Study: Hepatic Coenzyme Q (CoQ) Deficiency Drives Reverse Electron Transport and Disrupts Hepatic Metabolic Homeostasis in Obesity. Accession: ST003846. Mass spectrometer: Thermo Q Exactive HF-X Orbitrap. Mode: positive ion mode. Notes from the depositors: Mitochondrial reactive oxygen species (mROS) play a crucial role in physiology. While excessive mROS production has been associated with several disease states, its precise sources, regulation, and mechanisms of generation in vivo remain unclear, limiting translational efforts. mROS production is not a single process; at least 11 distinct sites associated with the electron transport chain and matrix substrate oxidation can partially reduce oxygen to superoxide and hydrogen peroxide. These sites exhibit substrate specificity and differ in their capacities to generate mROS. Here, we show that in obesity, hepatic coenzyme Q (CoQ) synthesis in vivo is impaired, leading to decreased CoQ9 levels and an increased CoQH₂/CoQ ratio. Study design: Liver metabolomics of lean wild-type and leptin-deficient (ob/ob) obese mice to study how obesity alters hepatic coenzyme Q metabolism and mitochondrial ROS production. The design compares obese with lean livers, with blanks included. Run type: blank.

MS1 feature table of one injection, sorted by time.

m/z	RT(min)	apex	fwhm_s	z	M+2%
368.841	0.48	1.5e4	22	-	-
334.865	0.48	1.3e4	11	-	-
83.086	0.48	1.0e4	15	-	-
184.181	0.50	1.1e4	28	-	-
350.838	0.50	1.1e4	23	-	-
316.212	0.53	1.2e4	34	-	-
221.974	0.53	1.2e4	54	-	-
322.898	0.53	1.2e4	57	-	-
372.231	0.53	1.1e4	11	-	-
236.945	0.55	1.1e4	14	-	-
118.123	0.57	1.2e4	33	-	-
379.847	0.57	1.0e4	28	-	-
157.084	0.59	1.1e4	18	-	-
356.941	0.59	8.7e3	9	-	-
388.342	0.62	1.6e4	37	-	-
321.914	0.62	1.3e4	31	-	-
455.981	0.62	1.2e4	45	-	-
172.170	0.62	1.2e4	43	-	-
380.922	0.62	1.0e4	15	-	-
108.081	0.62	9.3e3	18	-	-
337.984	0.64	1.4e4	28	-	-
145.015	0.64	1.4e4	7	-	-
194.079	0.64	1.2e4	40	-	-
260.958	0.64	8.4e3	11	-	-
182.983	0.67	1.2e4	31	-	-
220.914	0.67	1.2e4	53	-	-
187.004	0.67	8.7e3	12	-	-
223.097	0.69	1.3e4	26	-	-
226.988	0.69	1.3e4	29	-	-
180.102	0.69	1.2e4	37	-	-
81.521	0.71	1.5e4	16	-	-
275.945	0.71	1.4e4	34	-	-
157.134	0.71	1.4e4	57	-	-
741.654	0.71	1.0e4	22	-	-
217.162	0.71	1.0e4	7	-	-
360.959	0.71	7.7e3	10	-	-
701.631	0.74	1.5e4	5	-	-
219.037	0.74	1.3e4	57	-	-
203.035	0.76	2.0e4	55	-	-
307.161	0.76	1.4e4	36	-	-
354.820	0.76	1.1e4	18	-	-
173.992	0.78	1.3e4	32	-	-
317.981	0.78	1.2e4	21	-	-
140.107	0.78	1.1e4	26	-	-
113.060	0.78	1.1e4	12	-	-
81.045	0.78	9.5e3	11	-	-
239.978	0.78	9.0e3	9	-	-
393.298	0.80	3.0e4	63	-	-
205.034	0.80	1.3e4	42	-	-
379.847	0.80	1.3e4	17	-	-
394.213	0.80	1.3e4	37	-	-
444.827	0.80	1.2e4	34	-	-
161.968	0.80	1.2e4	25	-	-
265.116	0.80	1.2e4	16	-	-
182.165	0.80	1.1e4	28	-	-
172.989	0.80	1.0e4	11	-	-
139.942	0.80	1.0e4	50	-	-
372.259	0.80	8.8e3	9	-	-
339.874	0.80	8.7e3	21	-	-
226.211	0.80	8.5e3	11	-	-
104.071	0.82	1.4e4	22	-	-
356.941	0.82	1.4e4	15	-	-
239.083	0.82	1.2e4	17	-	-
133.080	0.82	1.1e4	30	-	-
308.886	0.82	1.0e4	15	-	-
146.948	0.82	7.9e3	19	-	-
184.181	0.84	1.5e4	22	-	-
322.134	0.84	1.3e4	25	-	-
139.963	0.84	8.9e3	13	-	-
106.087	0.87	1.4e4	51	-	-
164.991	0.87	1.2e4	25	-	-
399.347	0.87	1.1e4	33	-	-
298.987	0.87	9.8e3	15	-	-
350.897	0.89	1.3e4	20	-	-
187.945	0.89	1.2e4	19	-	-
207.150	0.89	1.1e4	15	-	-
288.922	0.89	1.0e4	36	-	-
169.127	0.89	1.0e4	14	-	-
219.186	0.92	1.3e4	18	-	-
450.844	0.92	1.0e4	15	-	-
182.975	0.92	9.1e3	20	-	-
144.998	0.94	1.3e4	10	-	-
186.186	0.94	1.0e4	13	-	-
701.631	0.94	9.9e3	8	-	-
419.316	0.94	7.8e3	10	-	-
149.014	0.97	9.7e3	11	-	-
375.851	0.97	7.5e3	6	-	-
213.153	0.99	1.5e4	30	-	-
125.025	0.99	1.4e4	25	-	-
122.970	0.99	1.1e4	14	-	-
205.034	0.99	7.7e3	5	-	-
274.910	1.01	1.4e4	22	-	-
334.865	1.01	9.8e3	15	-	-
94.066	1.01	9.2e3	5	-	-
217.164	1.03	1.5e4	34	-	-
234.912	1.03	1.1e4	13	-	-
425.288	1.10	2.9e4	8	-	-
226.180	1.13	2.5e4	6	-	-
139.973	1.13	2.2e4	12	-	-
251.047	1.13	2.0e4	21	-	-
420.866	1.13	1.5e4	64	-	-
113.097	1.15	3.0e4	7	-	-
460.270	1.17	2.3e4	6	-	-
291.253	1.17	2.1e4	6	-	-
95.086	1.17	1.8e4	10	-	-
368.841	1.17	1.2e4	32	-	-
116.002	1.17	1.2e4	11	-	-
426.343	1.20	3.0e4	5	-	-
758.222	1.20	2.9e4	11	1	-
119.086	1.20	2.0e4	9	-	-
155.071	1.22	1.3e4	11	-	-
163.123	1.22	1.3e4	6	-	-
172.097	1.24	1.5e4	7	-	-
239.082	1.27	1.1e4	6	-	-
300.126	1.29	2.3e4	17	-	-
196.155	1.31	1.5e4	8	-	-
227.176	1.31	1.2e4	11	-	-
415.949	1.33	3.1e4	5	-	-
478.908	1.33	2.9e4	13	-	-
462.877	1.33	2.7e4	15	-	-
288.922	1.33	2.7e4	12	-	-
199.949	1.33	2.7e4	23	-	-
572.943	1.33	2.6e4	9	-	-
215.950	1.33	2.4e4	19	-	-
161.968	1.33	2.4e4	23	-	-
413.970	1.33	2.4e4	11	-	-
160.017	1.33	2.4e4	20	-	-
285.179	1.33	2.4e4	40	-	-
456.942	1.33	2.3e4	12	-	-
596.905	1.33	2.2e4	8	-	-
420.866	1.33	2.0e4	17	-	-
300.950	1.33	2.0e4	13	-	-
179.126	1.33	1.8e4	23	-	-
235.077	1.33	1.8e4	18	-	-
254.997	1.33	1.8e4	8	-	-
72.082	1.33	1.3e4	12	-	-
186.025	1.33	1.2e4	10	-	-
301.200	1.33	1.2e4	16	-	-
232.170	1.33	1.1e4	15	-	-
314.968	1.36	3.2e4	19	-	-
237.028	1.36	3.1e4	11	-	-
298.987	1.36	3.1e4	15	-	-
140.986	1.36	2.9e4	17	-	-
181.073	1.36	2.8e4	18	-	-
217.163	1.36	2.8e4	19	-	-
356.941	1.36	2.7e4	15	-	-
196.953	1.36	2.5e4	20	-	-
234.082	1.36	2.5e4	37	-	-
354.942	1.36	2.5e4	9	-	-
316.962	1.36	2.5e4	13	-	-
275.971	1.36	2.2e4	11	-	-
538.863	1.36	2.0e4	11	-	-
160.009	1.36	2.0e4	22	-	-
237.010	1.36	1.9e4	17	-	-
261.207	1.36	1.8e4	11	-	-
180.102	1.36	1.7e4	29	-	-
578.960	1.38	2.9e4	13	-	-
164.967	1.38	2.7e4	15	-	-
157.029	1.38	2.6e4	20	-	-
259.974	1.38	2.5e4	7	-	-
144.033	1.38	2.0e4	9	-	-
404.835	1.38	2.0e4	15	-	-
246.912	1.38	1.9e4	10	-	-
118.123	1.38	1.7e4	20	-	-
183.035	1.38	1.7e4	21	-	-
139.976	1.38	1.6e4	7	-	-
236.945	1.38	1.4e4	35	-	-
142.998	1.40	2.5e4	20	-	-
334.996	1.40	2.0e4	13	-	-
154.978	1.40	1.9e4	11	-	-
280.980	1.40	1.7e4	12	-	-
380.956	1.40	1.6e4	21	-	-
196.181	1.40	1.5e4	9	-	-
170.129	1.42	3.1e4	21	-	-
144.998	1.42	2.4e4	18	-	-
219.112	1.42	1.9e4	23	-	-
173.992	1.42	1.9e4	19	-	-
256.926	1.42	1.8e4	19	-	-
300.966	1.42	1.3e4	12	-	-
322.990	1.45	3.0e4	16	-	-
274.171	1.45	3.0e4	11	-	-
241.000	1.45	2.9e4	13	-	-
196.918	1.45	2.8e4	20	-	-
122.981	1.45	2.3e4	17	-	-
536.950	1.45	2.2e4	15	-	-
380.873	1.45	2.2e4	16	-	-
234.197	1.45	2.1e4	13	-	-
139.942	1.45	2.1e4	5	-	-
165.001	1.45	2.0e4	15	-	-
200.043	1.45	1.9e4	23	-	-
299.987	1.45	1.9e4	13	-	-
231.084	1.45	1.8e4	23	-	-
424.964	1.45	1.8e4	12	-	-
157.134	1.45	1.5e4	96	-	-
100.972	1.47	2.9e4	13	-	-
263.977	1.47	2.6e4	20	-	-
140.062	1.47	2.6e4	16	-	-
337.984	1.47	2.4e4	16	-	-
183.062	1.47	2.0e4	15	-	-
421.966	1.47	1.9e4	13	-	-
203.035	1.47	1.8e4	6	-	-
244.879	1.47	1.6e4	23	-	-
172.989	1.47	1.6e4	28	-	-
135.102	1.47	1.5e4	12	-	-
120.967	1.47	1.3e4	12	-	-
544.879	1.47	1.1e4	8	-	-
146.165	1.49	2.6e4	17	-	-
254.938	1.49	2.4e4	20	-	-
217.046	1.49	2.3e4	23	-	-
146.948	1.49	2.1e4	14	-	-
340.972	1.49	1.6e4	9	-	-
363.932	1.49	1.3e4	15	-	-
261.905	1.51	3.1e4	25	-	-
115.087	1.51	1.7e4	15	-	-
271.964	1.51	1.2e4	21	-	-
663.454	1.51	1.1e4	8	-	-
336.950	1.54	2.4e4	13	-	-
106.958	1.54	2.3e4	35	-	-
242.881	1.54	2.1e4	15	-	-
331.813	1.54	1.8e4	12	-	-
232.170	1.54	1.5e4	100	-	-
180.033	1.54	1.4e4	7	-	-
144.919	1.54	1.3e4	24	-	-
379.847	1.56	2.0e4	7	-	-
182.037	1.56	1.6e4	14	-	-
269.884	1.56	1.3e4	52	-	-
425.288	1.56	1.1e4	18	-	-
333.811	1.58	2.1e4	19	-	-
147.013	1.58	1.6e4	55	-	-
318.948	1.58	1.5e4	11	-	-
234.912	1.58	1.3e4	26	-	-
335.809	1.58	1.3e4	12	-	-
203.035	1.60	3.2e4	27	-	-
260.964	1.60	2.2e4	19	-	-
624.629	1.60	2.0e4	16	-	-
72.082	1.60	1.4e4	16	-	-
224.891	1.60	1.2e4	7	-	-
741.654	1.63	3.0e4	16	1	-
144.951	1.63	2.6e4	12	-	-
214.895	1.63	2.4e4	35	-	-
139.972	1.63	1.9e4	11	-	-
275.919	1.63	1.5e4	30	-	-
745.523	1.63	1.4e4	15	-	-
257.073	1.63	1.4e4	15	-	-
120.988	1.63	1.2e4	8	-	-
384.872	1.63	1.1e4	20	-	-
83.086	1.63	1.0e4	14	-	-
229.141	1.63	9.9e3	12	-	-
223.097	1.63	9.1e3	14	-	-
255.075	1.65	2.8e4	19	-	-
189.010	1.65	2.5e4	26	-	-
164.991	1.65	1.9e4	61	-	-
706.586	1.65	1.7e4	18	-	-
284.925	1.65	1.5e4	23	-	-
80.050	1.65	1.3e4	123	-	-
358.816	1.65	1.3e4	14	-	-
408.938	1.65	1.2e4	19	-	-
152.127	1.65	7.6e3	12	-	-
236.910	1.67	1.5e4	18	-	-
365.872	1.67	1.1e4	16	-	-
198.185	1.67	1.0e4	10	-	-
351.099	1.67	9.3e3	12	-	-
146.948	1.69	1.4e4	8	-	-
306.914	1.69	1.3e4	11	-	-
260.906	1.69	9.5e3	19	-	-
328.988	1.72	1.2e4	12	-	-
184.181	1.72	1.1e4	14	-	-
115.088	1.72	1.1e4	8	-	-
308.912	1.72	9.1e3	10	-	-
343.004	1.74	2.9e4	19	-	-
356.818	1.74	2.6e4	19	-	-
354.820	1.74	2.0e4	29	-	-
239.128	1.74	1.2e4	10	-	-
336.129	1.74	1.1e4	14	-	-
363.874	1.74	1.0e4	5	-	-
121.029	1.74	8.1e3	8	-	-
308.886	1.76	2.7e4	69	-	-
229.034	1.76	2.1e4	18	-	-
206.118	1.76	1.4e4	56	-	-
449.337	1.76	1.4e4	15	-	-
159.149	1.76	1.1e4	22	-	-
316.921	1.76	9.8e3	11	-	-
281.082	1.76	9.1e3	8	-	-
184.920	1.76	8.7e3	8	-	-
345.002	1.78	2.2e4	27	-	-
295.098	1.78	1.9e4	19	-	-
159.113	1.78	1.3e4	40	-	-
284.973	1.78	1.2e4	11	-	-
221.163	1.78	1.1e4	22	-	-
184.003	1.78	7.6e3	10	-	-
122.097	1.81	2.9e4	15	-	-
194.079	1.81	2.8e4	11	-	-
172.097	1.81	2.3e4	20	-	-
314.147	1.81	1.9e4	54	-	-
111.040	1.81	1.8e4	58	-	-
136.950	1.81	1.5e4	39	-	-
284.868	1.81	1.1e4	16	-	-
114.114	1.81	9.8e3	21	-	-
229.236	1.81	8.7e3	5	-	-
186.186	1.81	7.7e3	11	-	-
219.186	1.83	2.9e4	8	-	-
140.107	1.83	2.8e4	9	-	-
156.139	1.83	2.5e4	10	-	-
153.139	1.83	2.3e4	7	-	-
250.892	1.83	1.3e4	16	-	-
133.076	1.83	1.0e4	15	-	-
231.121	1.85	2.9e4	7	-	-
265.116	1.85	2.4e4	34	-	-
173.992	1.85	2.3e4	47	-	-
138.092	1.85	1.6e4	16	-	-
550.629	1.85	1.3e4	7	-	-
328.233	1.88	2.8e4	18	-	-
302.869	1.88	2.8e4	24	-	-
368.841	1.88	2.3e4	32	-	-
450.844	1.88	2.0e4	51	-	-
102.034	1.88	1.7e4	34	-	-
239.216	1.88	1.6e4	35	-	-
212.212	1.90	1.3e4	39	-	-
341.872	1.90	1.3e4	65	-	-
179.126	1.90	1.2e4	32	-	-
281.921	1.90	1.2e4	56	-	-
116.002	1.90	9.7e3	7	-	-
80.989	1.92	2.3e4	35	-	-
249.065	1.92	1.5e4	22	-	-
352.876	1.92	1.4e4	52	-	-
379.994	1.92	1.3e4	48	-	-
304.970	1.92	1.3e4	11	-	-
182.165	1.92	1.3e4	20	-	-
221.966	1.92	1.1e4	54	-	-
486.838	1.92	1.1e4	11	-	-
432.900	1.92	1.1e4	19	-	-
140.062	1.92	9.2e3	12	-	-
218.896	1.95	1.4e4	73	-	-
115.123	1.95	1.3e4	37	-	-
520.919	1.95	1.1e4	16	-	-
144.033	1.95	9.6e3	11	-	-
140.999	1.97	2.9e4	143	-	-
211.181	1.97	1.6e4	25	-	-
196.918	1.97	1.4e4	11	-	-
182.190	1.97	1.4e4	13	-	-
157.029	1.97	1.2e4	10	-	-
264.978	1.97	8.7e3	11	-	-
299.971	1.99	2.2e4	48	-	-
321.952	1.99	2.2e4	53	-	-
118.123	1.99	1.4e4	23	-	-
75.101	1.99	1.4e4	63	-	-
118.066	1.99	1.1e4	37	-	-
219.037	2.01	1.5e4	37	-	-
113.060	2.01	1.3e4	58	-	-
345.980	2.01	1.1e4	20	-	-
256.926	2.01	1.1e4	17	-	-
379.847	2.01	1.1e4	25	-	-
187.945	2.01	1.1e4	24	-	-
154.977	2.01	8.7e3	15	-	-
516.816	2.04	1.9e4	48	-	-
440.830	2.04	1.7e4	62	-	-
297.953	2.04	1.6e4	33	-	-
229.034	2.04	1.3e4	20	-	-
399.347	2.04	1.3e4	42	-	-
184.181	2.04	1.0e4	9	-	-
345.225	2.04	8.6e3	11	-	-
215.089	2.06	1.4e4	22	-	-
454.946	2.06	1.3e4	28	-	-
187.004	2.06	1.1e4	24	-	-
402.883	2.06	1.0e4	9	-	-
205.034	2.08	1.5e4	29	-	-
263.903	2.08	1.3e4	18	-	-
350.839	2.08	1.0e4	8	-	-
241.050	2.10	3.2e4	116	-	-
410.851	2.10	2.1e4	43	-	-
133.080	2.10	1.3e4	16	-	-
342.961	2.10	1.1e4	48	-	-
114.114	2.10	1.0e4	17	-	-
158.097	2.10	9.2e3	12	-	-
126.022	2.12	1.5e4	24	-	-
160.009	2.12	1.3e4	54	-	-
542.967	2.12	1.1e4	9	-	-
130.967	2.12	9.9e3	11	-	-
328.988	2.12	9.3e3	11	-	-
468.894	2.14	1.9e4	53	-	-
298.995	2.14	1.8e4	121	-	-
250.892	2.14	1.4e4	31	-	-
139.942	2.14	1.0e4	33	-	-
318.948	2.14	1.0e4	12	-	-
210.957	2.14	9.9e3	17	-	-
200.043	2.16	1.3e4	37	-	-
217.048	2.19	1.4e4	8	-	-
304.970	2.19	1.3e4	20	-	-
140.986	2.19	1.1e4	15	-	-
408.938	2.21	1.9e4	44	-	-
434.813	2.21	1.8e4	43	-	-
257.960	2.21	1.3e4	56	-	-
303.978	2.21	1.3e4	44	-	-
196.181	2.21	1.2e4	31	-	-
236.945	2.21	1.2e4	12	-	-
227.176	2.21	1.1e4	36	-	-
178.142	2.21	1.1e4	13	-	-
196.885	2.21	9.9e3	16	-	-
466.981	2.21	8.8e3	14	-	-
183.035	2.21	8.3e3	12	-	-
